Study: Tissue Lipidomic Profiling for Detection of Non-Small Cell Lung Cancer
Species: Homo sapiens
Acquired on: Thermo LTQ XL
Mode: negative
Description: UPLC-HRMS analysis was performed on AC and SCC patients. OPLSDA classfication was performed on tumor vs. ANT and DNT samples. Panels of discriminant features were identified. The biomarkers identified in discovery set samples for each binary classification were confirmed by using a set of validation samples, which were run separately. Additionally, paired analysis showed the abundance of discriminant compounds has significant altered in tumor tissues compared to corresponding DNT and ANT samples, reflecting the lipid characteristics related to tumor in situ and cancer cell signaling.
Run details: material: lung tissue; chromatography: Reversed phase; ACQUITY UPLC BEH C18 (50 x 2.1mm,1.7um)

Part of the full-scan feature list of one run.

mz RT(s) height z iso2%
788.9583 591 5.9e4 - -
739.5107 591 4.1e4 - -
112.0023 591 4.1e4 - -
113.9873 591 3.7e4 - -
201.6491 591 3.2e4 - -
186.0296 591 3.0e4 - -
866.5892 593 4.2e5 - -
133.0126 593 3.1e5 - -
746.5665 593 1.4e5 - -
1157.2477 593 1.1e5 - -
598.5402 593 8.9e4 1 -
871.6166 593 6.1e4 - -
311.2223 593 4.8e4 - -
223.0272 593 4.5e4 - -
946.0105 593 4.0e4 - -
564.5344 594 1.1e5 1 -
235.9251 594 5.9e4 - -
209.0654 594 3.9e4 - -
130.0395 594 3.8e4 - -
754.5646 595 1.6e5 1 62
749.5763 595 5.6e4 - -
777.9572 595 5.0e4 - -
163.0386 595 4.7e4 - -
1156.2603 595 3.4e4 - -
874.5778 596 1.0e5 - -
1100.2716 596 5.1e4 - -
281.2478 596 4.4e4 - -
228.1594 596 3.6e4 - -
952.5149 596 3.5e4 - -
653.5158 596 3.3e4 - -
152.0338 596 3.0e4 - -
109.0027 596 3.0e4 - -
193.0342 596 2.8e4 - -
135.0014 597 4.7e4 - -
230.0309 597 3.6e4 - -
666.5271 597 3.4e4 - -
764.5554 598 3.8e5 - -
133.0126 598 3.6e5 - -
900.5941 598 1.0e5 - -
165.0396 598 4.3e4 - -
772.5183 598 3.7e4 - -
774.5660 599 2.4e5 - -
867.5934 599 2.4e5 - -
743.6052 599 9.0e4 - -
1169.7582 599 6.8e4 2 -
239.0588 599 6.2e4 - -
155.0346 599 3.9e4 - -
206.0195 599 3.8e4 - -
189.0069 599 3.5e4 - -
145.0140 599 3.0e4 - -
734.4989 599 2.9e4 - -
1181.7811 601 8.2e4 - -
824.5784 601 6.9e4 - -
797.6435 601 5.7e4 - -
860.5376 601 5.3e4 - -
185.0806 601 5.3e4 - -
1099.2716 601 5.0e4 - -
186.1122 601 5.0e4 - -
208.1530 601 4.1e4 - -
248.9724 601 3.7e4 - -
149.9752 601 3.7e4 - -
127.0020 601 3.1e4 - -
765.5586 602 2.4e5 - -
797.5796 602 1.3e5 - -
876.6327 602 6.7e4 1 -
638.5629 602 6.5e4 - -
741.5249 602 5.1e4 - -
663.5754 603 3.3e5 - -
901.5941 603 6.8e4 - -
822.5778 603 5.7e4 - -
744.6102 603 5.5e4 - -
126.0010 603 5.4e4 - -
845.6310 603 5.0e4 - -
151.0385 603 4.8e4 - -
159.0015 603 4.5e4 - -
777.6107 603 3.5e4 - -
149.0454 603 3.3e4 - -
143.0337 603 2.8e4 - -
704.5442 604 2.1e5 1 -
906.6077 604 9.2e4 - -
792.5798 604 8.4e4 - -
1181.2814 604 6.1e4 - -
821.5894 604 5.0e4 - -
730.5664 605 1.6e5 - -
761.5157 605 7.5e4 - -
899.6853 605 6.4e4 - -
759.5173 605 4.8e4 - -
861.6695 605 4.3e4 - -
122.0343 605 4.1e4 - -
941.6139 605 3.6e4 - -
122.0061 605 3.5e4 - -
147.0284 605 3.5e4 - -
157.0141 605 3.4e4 - -
458.4205 605 3.3e4 - -
176.9608 605 3.3e4 - -
795.6375 606 2.2e5 - -
664.5779 606 9.1e4 - -
832.5393 606 6.0e4 - -
855.7447 606 5.3e4 - -
194.0095 606 5.1e4 - -
175.0247 606 4.4e4 - -
688.5259 606 3.9e4 - -
116.9269 606 3.2e4 - -
877.5807 606 3.2e4 - -
213.9161 606 3.1e4 - -
425.0796 606 3.0e4 - -
626.5268 608 1.8e5 - -
1182.2856 608 4.8e4 - -
744.5169 608 4.3e4 - -
180.0300 609 6.7e4 - -
907.6104 609 6.7e4 - -
146.0345 609 6.3e4 - -
823.5806 609 4.9e4 - -
849.5919 609 4.0e4 - -
912.5669 609 3.9e4 - -
283.1907 609 3.6e4 - -
109.9979 609 3.5e4 - -
285.2064 609 2.9e4 - -
259.0217 609 2.9e4 - -
636.5561 610 4.8e5 1 -
1014.7086 610 1.5e5 1 -
772.5859 610 1.4e5 - -
836.6165 610 8.3e4 - -
888.6215 610 6.6e4 1 -
788.6201 610 6.4e4 - -
916.6017 610 5.2e4 - -
771.5650 610 3.6e4 - -
123.0184 610 3.2e4 - -
765.5256 610 2.9e4 - -
121.0278 611 2.8e5 - -
652.5429 611 2.0e5 - -
892.6041 611 1.3e5 1 -
228.0153 611 4.9e4 - -
647.4645 611 4.1e4 - -
188.9928 611 3.9e4 - -
749.5772 611 3.7e4 - -
126.0180 611 3.4e4 - -
796.6397 612 1.3e5 - -
134.0456 612 3.6e4 - -
159.1012 612 2.6e4 - -
653.5463 613 1.7e5 - -
924.6486 613 4.8e4 - -
290.0874 613 3.8e4 - -
667.0625 613 3.5e4 - -
154.0131 613 3.4e4 - -
812.5802 613 3.2e4 - -
671.4651 615 3.6e4 - -
229.1433 615 2.9e4 - -
133.0126 616 2.7e5 - -
730.5606 616 1.7e5 1 -
729.5608 616 8.9e4 - -
769.6202 616 6.6e4 1 -
934.6529 616 6.2e4 1 -
861.6297 616 5.9e4 - -
772.5191 616 5.1e4 - -
235.9251 616 4.7e4 - -
505.3314 616 4.4e4 - -
846.6336 616 4.0e4 - -
844.6059 616 3.9e4 - -
173.0083 616 3.6e4 - -
158.9770 616 2.8e4 - -
719.4848 616 2.7e4 - -
231.9307 617 3.1e5 - -
187.9405 617 1.9e5 - -
249.9772 617 1.1e5 - -
706.5809 617 1.1e5 - -
654.5454 617 8.0e4 - -
132.0286 617 7.1e4 - -
758.5819 617 4.5e4 - -
909.5486 617 4.3e4 - -
725.5283 617 3.6e4 - -
311.2222 617 3.5e4 - -
115.0020 618 5.4e4 - -
163.0245 618 3.6e4 - -
122.0344 618 3.4e4 - -
860.6278 619 2.1e5 - -
1105.0711 619 6.3e4 2 -
881.6102 620 3.1e4 - -
679.5617 622 2.3e5 - -
705.5774 622 2.0e5 - -
189.0069 622 4.6e4 - -
186.0296 622 2.9e4 - -
849.5475 622 2.8e4 - -
699.4952 622 2.8e4 - -
765.5854 623 1.2e5 - -
868.6435 623 9.5e4 - -
694.5975 623 7.3e4 1 -
681.5619 623 5.3e4 - -
792.5810 623 4.6e4 - -
179.0548 623 4.5e4 - -
248.9725 623 3.9e4 - -
116.9269 623 3.6e4 - -
193.0143 623 3.3e4 - -
158.0345 624 4.6e4 - -
150.9900 624 4.3e4 - -
112.0024 624 3.9e4 - -
862.6064 624 3.4e4 - -
221.0302 624 3.2e4 - -
133.9980 625 5.4e5 - -
756.5755 625 2.8e5 - -
